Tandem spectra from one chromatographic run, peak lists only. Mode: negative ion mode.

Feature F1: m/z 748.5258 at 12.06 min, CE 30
56.0243 ... 42
62.0581 ... 47
84.9003 ... 43
90.0952 ... 46
302.8203 ... 88
302.8402 ... 100
303.2327 ... 68
309.8976 ... 59
377.3318 ... 63
383.8696 ... 45
395.0033 ... 47
427.2198 ... 48
441.9500 ... 45
555.8151 ... 47
707.0246 ... 52

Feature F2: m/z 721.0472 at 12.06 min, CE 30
62.0644 ... 27
66.9991 ... 26
76.9885 ... 27
92.9463 ... 26
110.1478 ... 28
154.1582 ... 24
275.2567 ... 28
302.8360 ... 100
384.8431 ... 30
484.3858 ... 33
701.7375 ... 34

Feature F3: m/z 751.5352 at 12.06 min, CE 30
72.0259 ... 71
72.8840 ... 67
75.9801 ... 70
121.9706 ... 79
227.2018 ... 100
339.7931 ... 86
363.0917 ... 85
488.3611 ... 90

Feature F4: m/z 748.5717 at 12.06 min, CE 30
62.0631 ... 49
85.0306 ... 26
283.2638 ... 35
283.3031 ... 29
302.8224 ... 100
303.2326 ... 40
324.9425 ... 31
359.2925 ... 29
586.0632 ... 30

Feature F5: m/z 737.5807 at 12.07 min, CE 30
61.9198 ... 6
108.0294 ... 6
152.0516 ... 7
160.1496 ... 6
241.2172 ... 28
274.1571 ... 6
288.2923 ... 100
310.7787 ... 6
401.8860 ... 7
422.0361 ... 6
573.6662 ... 6
701.6592 ... 7

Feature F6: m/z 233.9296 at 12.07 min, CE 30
62.0599 ... 100
67.0963 ... 99
99.0681 ... 83
144.9700 ... 93

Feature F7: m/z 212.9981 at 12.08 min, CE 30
92.9280 ... 3
112.9844 ... 4
118.9230 ... 6
168.9886 ... 100

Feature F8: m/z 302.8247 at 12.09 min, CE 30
55.0491 ... 28
55.9846 ... 27
57.8998 ... 26
62.0440 ... 30
197.8467 ... 29
248.0402 ... 28
272.8362 ... 27
302.8248 ... 100

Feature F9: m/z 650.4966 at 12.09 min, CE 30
62.0648 ... 31
63.0249 ... 25
78.9100 ... 24
103.0437 ... 22
112.9844 ... 84
175.0727 ... 21
239.1465 ... 24
243.1647 ... 24
277.6961 ... 25
282.1909 ... 24
297.8712 ... 26
302.8367 ... 100

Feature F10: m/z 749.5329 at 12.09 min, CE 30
62.0629 ... 33
75.1023 ... 31
93.9521 ... 30
103.9645 ... 31
110.0992 ... 29
206.1149 ... 28
238.2319 ... 35
302.8224 ... 100
302.8442 ... 69
310.8255 ... 29
374.8773 ... 28
375.3717 ... 33
511.3849 ... 34
521.2773 ... 32
655.4176 ... 30
697.2206 ... 33

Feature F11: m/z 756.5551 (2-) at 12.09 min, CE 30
193.4745 ... 4
193.8209 ... 4
237.6785 ... 4
253.2162 ... 7
267.2328 ... 100
279.2337 ... 5
281.2484 ... 97
295.2644 ... 4
302.8213 ... 9
302.8410 ... 8
340.1298 ... 4
409.1862 ... 4
479.0000 ... 4
640.7695 ... 4
702.2187 ... 5
865.1910 ... 4
1103.0845 ... 5
1267.9830 ... 4

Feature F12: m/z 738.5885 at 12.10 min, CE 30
61.9514 ... 32
62.8979 ... 31
65.0660 ... 33
86.0339 ... 33
199.0763 ... 39
214.2173 ... 99
214.2298 ... 80
234.9184 ... 38
255.2337 ... 52
278.2223 ... 37
288.2923 ... 100
289.2966 ... 76
302.8281 ... 41
303.2322 ... 68
469.8741 ... 41
537.4407 ... 47
725.4747 ... 39

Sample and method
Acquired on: Thermo Q Exactive HF-X Orbitrap
Method: data-dependent MS2, negative mode
Run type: pooled QC
Sample: material: Hep3B Cells; chromatography: Reversed phase; Thermo Accucore C30 (150 x 2.1mm,2.6um)
Dataset: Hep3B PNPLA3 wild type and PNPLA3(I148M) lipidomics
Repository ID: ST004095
